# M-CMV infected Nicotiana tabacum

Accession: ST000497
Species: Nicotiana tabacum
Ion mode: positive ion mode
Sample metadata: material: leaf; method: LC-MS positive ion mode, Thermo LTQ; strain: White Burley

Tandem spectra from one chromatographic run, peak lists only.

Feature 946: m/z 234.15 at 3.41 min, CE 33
198.14 10
215.08 15
217.04 999

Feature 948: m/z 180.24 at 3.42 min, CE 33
104.99 11
123.02 31
131.94 110
133.08 619
134.04 776
135.00 135
147.19 23
148.02 41
149.03 22
150.99 41
152.13 20
152.99 12
161.07 71
162.13 160
163.05 999
166.02 11
180.10 21

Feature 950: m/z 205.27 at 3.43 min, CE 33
109.04 12
148.92 121
159.16 17
160.21 11
168.48 19
169.17 63
170.16 288
171.82 17
172.95 28
174.11 46
186.00 420
187.01 999
187.99 85

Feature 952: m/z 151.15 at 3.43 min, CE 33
122.16 31
123.02 999
124.03 347
132.91 12
151.02 284

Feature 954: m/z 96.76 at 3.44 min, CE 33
68.97 7
97.00 999

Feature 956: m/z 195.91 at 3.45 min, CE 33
163.12 197
163.83 999
167.05 10
177.06 52
178.00 41
178.97 27
181.73 55

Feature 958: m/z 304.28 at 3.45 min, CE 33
111.03 14
199.07 163
257.24 69
258.21 48
271.31 15
272.11 15
285.13 251
286.08 129
286.79 999

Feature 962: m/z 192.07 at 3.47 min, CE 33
175.01 999

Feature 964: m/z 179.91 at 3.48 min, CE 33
71.96 16
90.98 122
101.00 38
105.09 16
107.05 18
119.96 15
122.97 32
131.93 163
132.97 598
133.99 227
135.07 40
136.13 18
137.05 20
145.07 21
146.85 57
148.06 50
151.05 83
152.18 23
161.08 145
162.18 253
162.99 999
180.14 31

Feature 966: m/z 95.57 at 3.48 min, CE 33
94.94 737
96.02 999

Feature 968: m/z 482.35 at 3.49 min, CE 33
267.22 13
285.26 702
325.38 12
326.34 17
393.19 16
411.19 32
429.39 999
446.60 100
447.24 665
463.47 19
464.44 19
465.10 32

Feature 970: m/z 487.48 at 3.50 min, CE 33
203.17 72
251.25 87
252.24 15
259.24 173
260.18 15
307.25 55
325.19 999
326.25 147
337.28 12
355.22 21
454.65 24
469.41 37
470.67 14

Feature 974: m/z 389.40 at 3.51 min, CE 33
312.25 52
313.28 999
314.30 301
324.36 29
325.40 396
326.33 258
342.57 30
343.31 133
344.44 95
370.61 67
371.39 701
372.42 412

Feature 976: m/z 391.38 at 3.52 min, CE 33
149.04 61
166.89 12
279.13 13
313.33 422
314.28 693
315.25 125
316.32 16
325.37 70
326.40 435
327.45 91
328.42 18
343.54 40
344.32 166
345.44 40
371.62 51
372.30 999
373.35 258
374.41 37

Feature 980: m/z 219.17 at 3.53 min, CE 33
69.96 54
70.90 11
87.97 207
101.96 168
102.98 10
105.87 206
106.97 13
156.19 11
172.14 18
174.18 53
200.09 999
201.17 141
202.12 16

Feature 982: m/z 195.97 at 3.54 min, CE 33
163.07 192
163.84 999
166.98 10
177.09 36
178.03 40
179.03 26
181.05 10
181.89 51

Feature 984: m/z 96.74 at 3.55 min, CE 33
95.87 877
96.82 999

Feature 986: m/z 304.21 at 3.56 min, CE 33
111.10 20
199.13 200
272.05 12
285.23 53
286.22 128
286.93 999

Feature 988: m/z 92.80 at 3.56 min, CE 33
56.77 291
60.77 999

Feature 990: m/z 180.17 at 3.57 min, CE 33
131.94 42
132.90 636
133.90 999
135.05 184
151.11 17
161.04 38
161.91 45
163.08 189
180.11 20

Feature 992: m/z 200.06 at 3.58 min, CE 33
110.89 20
154.00 12
182.08 999

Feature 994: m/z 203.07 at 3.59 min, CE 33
125.02 16
138.11 30
146.52 20
147.43 14
155.76 40
158.39 144
159.04 999
160.17 50
166.93 37
167.73 40
170.41 18
184.03 90
185.10 366
186.07 33
203.22 14

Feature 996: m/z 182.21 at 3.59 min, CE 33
133.08 535
134.07 999
135.08 502
136.03 89
160.93 21
161.94 31
163.08 20
180.27 12

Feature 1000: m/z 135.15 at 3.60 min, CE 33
89.07 20
135.09 999

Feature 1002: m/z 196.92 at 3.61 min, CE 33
104.97 41
111.04 34
119.07 49
122.11 29
124.83 33
127.06 20
135.02 45
139.35 27
141.12 65
149.26 34
149.96 59
152.74 31
161.31 35
162.96 999
164.12 989
165.08 454
168.08 88
178.11 308
179.07 297
180.05 238
181.19 43
182.36 27

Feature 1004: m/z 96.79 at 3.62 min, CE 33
95.86 583
96.91 999

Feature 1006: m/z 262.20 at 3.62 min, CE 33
101.90 14
192.07 13
200.20 999
201.29 120
244.17 122
245.33 20

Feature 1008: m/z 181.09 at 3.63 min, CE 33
132.03 65
132.98 670
134.03 999
135.05 239
136.06 16
160.91 24
161.86 31
163.03 32

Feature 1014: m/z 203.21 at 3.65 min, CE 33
134.80 17
142.98 14
150.09 10
156.08 52
157.11 16
158.04 15
159.13 78
160.14 22
161.07 20
167.02 61
168.03 96
170.10 36
170.88 65
172.19 13
175.11 15
184.28 317
185.07 999
185.97 71

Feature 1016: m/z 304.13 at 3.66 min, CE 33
111.12 22
199.04 172
271.05 12
272.04 19
273.20 17
285.13 56
286.08 114
286.82 999

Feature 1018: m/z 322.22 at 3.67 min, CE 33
305.21 999

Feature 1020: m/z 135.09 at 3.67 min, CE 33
88.93 204
106.94 9
116.93 6
135.07 999

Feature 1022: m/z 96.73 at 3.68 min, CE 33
68.95 7
96.98 999

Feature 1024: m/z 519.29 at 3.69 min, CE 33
161.08 13
162.97 15
217.24 50
281.10 34
291.25 47
298.91 14
307.30 22
309.38 19
321.28 158
323.34 470
327.24 182
339.12 324
341.27 999
357.23 628
486.31 16
487.44 81
488.55 13
500.54 26
501.43 89
503.02 24

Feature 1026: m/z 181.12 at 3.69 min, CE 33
132.05 77
133.05 659
134.01 999
134.98 247
136.02 16
148.93 17
160.75 29
161.94 33
162.97 121
164.03 15

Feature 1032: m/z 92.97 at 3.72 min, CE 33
60.83 236
63.11 11
74.86 27
75.96 10
92.94 999

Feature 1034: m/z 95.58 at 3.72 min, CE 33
94.95 795
95.86 999

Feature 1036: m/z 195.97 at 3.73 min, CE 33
134.01 23
134.89 13
163.25 375
163.96 999
166.98 16
177.09 67
178.06 51
179.04 35
181.70 68

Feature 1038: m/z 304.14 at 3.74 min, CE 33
111.10 19
172.17 66
199.07 167
200.17 999
218.22 189
257.29 34
258.31 25
271.07 12
271.99 15
285.24 48
286.31 240
286.97 797

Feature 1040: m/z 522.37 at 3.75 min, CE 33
163.98 35
192.07 213
193.20 67
226.19 33
227.16 79
254.11 24
255.20 36
311.31 37
313.31 56
324.33 41
325.48 41
328.73 356
329.40 999
330.32 225
331.24 73
430.40 22
457.43 37
458.46 55
459.44 24
503.49 257
504.45 549
505.48 286

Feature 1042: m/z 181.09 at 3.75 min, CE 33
132.20 84
133.04 745
133.98 999
135.00 236
136.10 16
149.02 40
161.02 22
162.06 44
162.98 223
164.04 24

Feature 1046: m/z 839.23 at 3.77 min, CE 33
519.39 16
554.29 32
626.51 14
627.51 77
645.41 12
657.54 14
659.29 462
675.52 12
677.34 68
770.58 14
788.38 61
789.30 117
802.46 90
803.44 35
806.55 13
807.53 19
819.51 32
820.71 244
821.42 999

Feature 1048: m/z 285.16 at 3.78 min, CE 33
146.99 588
187.00 83
193.14 70
211.05 130
222.96 333
226.59 73
227.43 76
229.25 116
230.05 94
238.07 74
239.09 104
249.27 138
252.10 222
253.15 182
256.18 114
257.26 317
258.27 238
265.54 136
266.63 778
267.27 999
268.17 183
269.78 108

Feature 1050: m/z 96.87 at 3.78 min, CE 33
68.93 11
96.99 999

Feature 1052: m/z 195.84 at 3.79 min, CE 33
134.18 26
135.10 13
150.08 11
163.02 231
163.92 999
167.05 14
177.10 52
178.07 56
179.04 27
181.81 49

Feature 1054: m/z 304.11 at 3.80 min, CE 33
110.97 18
198.97 172
200.18 34
271.29 26
272.13 12
285.24 42
286.73 999

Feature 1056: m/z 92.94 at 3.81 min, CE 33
60.87 579
74.79 25
92.96 999

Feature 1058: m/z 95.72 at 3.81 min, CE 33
62.97 1
66.90 4
80.92 1
95.79 999

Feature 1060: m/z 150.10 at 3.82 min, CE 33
120.90 5
122.09 68
123.13 136
130.07 36
131.01 185
132.04 212
133.07 33
148.25 17
149.95 999

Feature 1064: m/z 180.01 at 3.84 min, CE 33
132.02 98
132.98 373
134.06 183
135.12 15
151.14 34
152.02 12
161.04 39
162.99 999

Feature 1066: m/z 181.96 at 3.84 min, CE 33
133.06 467
134.09 999
135.05 360
136.02 40
148.84 40
149.88 75
160.91 19
161.98 29
163.10 62
164.04 107
167.79 13

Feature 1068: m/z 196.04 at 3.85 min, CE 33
134.00 27
135.09 18
148.94 10
150.02 45
163.23 305
163.92 999
167.08 35
177.19 69
178.03 47
178.95 67
181.74 60

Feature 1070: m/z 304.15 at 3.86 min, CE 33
111.09 15
166.19 10
198.63 33
199.27 134
269.24 11
271.09 14
272.17 10
285.25 57
285.86 15
286.84 999

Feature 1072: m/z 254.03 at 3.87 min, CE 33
148.88 37
235.18 10
236.91 999

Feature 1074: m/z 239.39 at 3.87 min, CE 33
101.08 32
130.02 110
131.12 11
157.14 999
158.18 105
208.01 12
220.08 14
221.11 31

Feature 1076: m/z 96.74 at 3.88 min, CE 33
95.93 999
96.97 803

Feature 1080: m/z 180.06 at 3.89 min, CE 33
94.95 16
123.01 12
131.93 227
132.99 999
133.94 807
135.01 135
146.98 24
148.13 24
150.94 44
152.16 21
160.19 21
161.03 77
162.22 150
163.00 767
180.05 33

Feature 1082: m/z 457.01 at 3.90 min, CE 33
133.06 74
137.11 17
173.04 16
191.20 502
208.94 178
231.09 13
335.22 20
337.01 17
377.56 14
395.17 22
403.20 51
420.59 55
421.28 232
437.49 10
439.14 999
447.24 13

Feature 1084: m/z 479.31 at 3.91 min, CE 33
231.09 12
271.32 19
289.01 109
329.27 26
330.37 29
331.34 13
375.24 12
393.38 97
394.34 16
417.38 31
435.34 999
436.35 217
459.68 17
460.59 88
461.54 27

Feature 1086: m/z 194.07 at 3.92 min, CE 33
166.03 999
167.08 90
